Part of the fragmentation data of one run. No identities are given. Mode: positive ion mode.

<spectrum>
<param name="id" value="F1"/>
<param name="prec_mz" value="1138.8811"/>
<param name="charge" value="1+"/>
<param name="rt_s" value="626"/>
<productMz>311.294 309.278 103.076 312.297 310.282 311.260 147.101 89.061 309.246 95.087 81.071 133.087</productMz>
<height>100 73 20 18 15 5 5 4 4 4 3 3</height>
</spectrum>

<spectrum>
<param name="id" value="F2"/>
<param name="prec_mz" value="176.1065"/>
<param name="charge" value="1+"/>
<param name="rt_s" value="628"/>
<productMz>135.079 176.106 134.071 82.053 95.061 136.086 94.053 135.067 93.045 136.074 108.068 161.082 120.056 137.082 122.071 153.090 110.072 149.082 109.077 83.061 108.056 97.077 107.061 148.087 96.069 137.095 150.103 160.087 81.045 86.024 109.040 94.041 119.060</productMz>
<height>100 62 59 38 26 19 17 14 11 11 11 9 8 8 8 8 7 7 5 5 5 5 4 4 4 4 4 3 3 3 2 2 2</height>
</spectrum>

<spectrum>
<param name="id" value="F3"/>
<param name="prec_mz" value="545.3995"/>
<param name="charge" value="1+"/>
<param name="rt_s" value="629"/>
<productMz>200.237 201.241 270.315 200.212 271.324 85.077 116.145</productMz>
<height>100 15 15 3 3 3 2</height>
</spectrum>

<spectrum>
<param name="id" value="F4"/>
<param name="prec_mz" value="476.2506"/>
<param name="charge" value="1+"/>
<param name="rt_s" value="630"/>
<productMz>200.237 155.070 433.207 201.241 173.083 217.111 130.161 434.215 116.144 389.187</productMz>
<height>100 26 23 23 7 4 4 4 3 2</height>
</spectrum>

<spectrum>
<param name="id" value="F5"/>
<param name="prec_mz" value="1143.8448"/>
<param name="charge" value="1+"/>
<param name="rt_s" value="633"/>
<productMz>103.076 1143.845 147.103 89.061 95.017 104.080 133.087 1089.225 1106.723 209.170 318.748</productMz>
<height>100 57 15 7 6 5 4 4 4 4 3</height>
</spectrum>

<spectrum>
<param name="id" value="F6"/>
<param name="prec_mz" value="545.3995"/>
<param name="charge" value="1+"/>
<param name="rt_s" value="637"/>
<productMz>200.237 270.315 201.241 271.318 200.212 114.104 85.077 116.145 112.089</productMz>
<height>100 18 16 4 3 3 3 3 3</height>
</spectrum>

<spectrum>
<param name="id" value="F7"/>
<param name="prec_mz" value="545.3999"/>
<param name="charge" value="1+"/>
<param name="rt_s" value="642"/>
<productMz>200.237 270.315 201.241 271.318 200.212 116.145 85.077</productMz>
<height>100 18 15 3 3 2 2</height>
</spectrum>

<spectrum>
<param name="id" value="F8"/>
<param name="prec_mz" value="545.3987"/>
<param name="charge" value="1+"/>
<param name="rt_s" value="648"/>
<productMz>200.237 270.315 201.241 271.319 116.145</productMz>
<height>100 17 16 4 2</height>
</spectrum>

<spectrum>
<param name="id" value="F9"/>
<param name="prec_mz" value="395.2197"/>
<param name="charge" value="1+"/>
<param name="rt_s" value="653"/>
<productMz>331.178 349.188 189.006 174.992 173.013 177.008 116.972 367.205 351.184 332.181 203.021 333.180 191.004 158.996 185.010 131.000 145.016 313.173 181.055 195.071 116.986 187.029 350.197 167.039 176.988 199.029 191.024 175.008 334.819 209.087 179.003 213.044 157.018 160.992 143.001 170.996</productMz>
<height>100 83 77 61 46 40 36 29 29 26 25 24 23 22 21 21 21 18 17 17 17 16 16 16 15 15 15 14 14 13 12 12 12 11 10 9</height>
</spectrum>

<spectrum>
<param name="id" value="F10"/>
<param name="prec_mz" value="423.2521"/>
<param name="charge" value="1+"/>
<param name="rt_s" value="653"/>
<productMz>359.208 189.006 174.990 377.220 173.011 177.006 360.212 116.972 341.198 203.021 361.205 158.997 191.024 379.214 395.229 191.003 116.986 199.029 185.013 181.055 131.002 378.228 187.029 167.039 145.018 176.987 217.040 237.118 118.969 170.997 157.018 179.003 205.019 213.045 143.001 201.044</productMz>
<height>100 93 72 69 50 41 40 39 36 33 29 29 26 26 26 22 20 19 19 19 18 18 17 17 16 15 14 14 13 9 8 8 8 8 7 7</height>
</spectrum>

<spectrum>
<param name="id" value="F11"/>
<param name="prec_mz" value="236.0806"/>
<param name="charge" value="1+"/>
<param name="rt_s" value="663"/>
<productMz>213.923 236.080 155.070 163.028 214.085 201.926 203.938 183.915 84.960 231.933 219.934 169.933 155.975 111.044 214.924 173.083 193.100 156.076 181.065 172.980 228.911 83.050 119.003 159.069 113.965 229.079 181.040 102.972 185.930 203.024 87.045 217.109 159.035 146.043 129.056 101.061</productMz>
<height>100 73 52 30 22 22 21 18 16 15 13 13 11 10 9 9 8 7 7 6 6 6 6 6 5 5 5 5 5 5 4 3 3 3 3 3</height>
</spectrum>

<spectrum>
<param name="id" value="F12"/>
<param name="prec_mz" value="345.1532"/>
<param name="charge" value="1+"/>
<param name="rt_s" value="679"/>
<productMz>345.152 155.072 173.083 253.884 155.977 322.868 111.046 113.965 84.961</productMz>
<height>100 15 10 6 4 4 4 4 2</height>
</spectrum>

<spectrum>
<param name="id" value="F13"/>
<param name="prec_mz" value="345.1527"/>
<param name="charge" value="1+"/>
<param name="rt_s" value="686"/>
<productMz>345.152 173.083 155.072 322.867 253.883 294.871 135.156 147.070</productMz>
<height>100 15 13 12 4 4 3 3</height>
</spectrum>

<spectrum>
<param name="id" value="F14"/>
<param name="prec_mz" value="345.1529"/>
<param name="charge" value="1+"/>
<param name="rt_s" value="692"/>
<productMz>345.152 322.869 155.072 294.871 173.082 309.860 227.274 296.848 84.961 250.881</productMz>
<height>100 15 12 5 5 4 3 3 3 3</height>
</spectrum>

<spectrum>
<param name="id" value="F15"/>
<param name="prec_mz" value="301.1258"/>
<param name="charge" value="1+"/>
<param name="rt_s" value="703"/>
<productMz>301.125 251.885 224.902 206.889 254.851 278.876 267.900 277.867 213.907 195.898 269.853 140.070 211.893 295.924 279.877 160.050</productMz>
<height>100 29 28 8 7 7 6 6 6 5 5 5 4 4 4 3</height>
</spectrum>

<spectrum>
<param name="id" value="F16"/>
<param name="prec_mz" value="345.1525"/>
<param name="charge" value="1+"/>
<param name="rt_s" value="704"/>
<productMz>345.152 322.869 155.072 173.084 294.873 309.858 283.814 323.867 310.859 251.986 84.961</productMz>
<height>100 24 16 12 6 5 3 3 3 3 3</height>
</spectrum>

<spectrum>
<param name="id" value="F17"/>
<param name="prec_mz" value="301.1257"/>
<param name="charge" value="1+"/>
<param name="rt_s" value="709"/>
<productMz>301.126 251.885 224.902 206.889 254.851 272.862 267.901 84.961 269.859 256.854 213.908 236.880 195.072 195.899 155.071 250.844</productMz>
<height>100 23 16 6 5 5 4 4 4 3 3 3 3 3 3 2</height>
</spectrum>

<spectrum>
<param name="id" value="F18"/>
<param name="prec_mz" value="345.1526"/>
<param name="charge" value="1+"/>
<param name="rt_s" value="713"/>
<productMz>345.152 322.869 155.072 294.872 322.833 309.861 173.083 217.110 82.973 335.967 133.178</productMz>
<height>100 18 17 6 5 4 4 4 3 3 3</height>
</spectrum>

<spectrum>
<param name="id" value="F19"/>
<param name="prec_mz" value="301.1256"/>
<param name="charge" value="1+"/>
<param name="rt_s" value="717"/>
<productMz>301.126 224.902 251.889 254.852 206.889 277.869 195.898 256.887 213.908 84.961 256.857</productMz>
<height>100 20 17 7 5 5 5 4 4 3 3</height>
</spectrum>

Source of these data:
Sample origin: Homo sapiens
Mass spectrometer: Q Exactive
Study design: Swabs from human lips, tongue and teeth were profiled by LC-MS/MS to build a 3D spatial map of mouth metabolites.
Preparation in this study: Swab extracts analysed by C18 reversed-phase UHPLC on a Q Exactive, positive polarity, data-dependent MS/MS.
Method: C18 RP-UHPLC, Q Exactive, positive mode
Material: mouth swab
Study: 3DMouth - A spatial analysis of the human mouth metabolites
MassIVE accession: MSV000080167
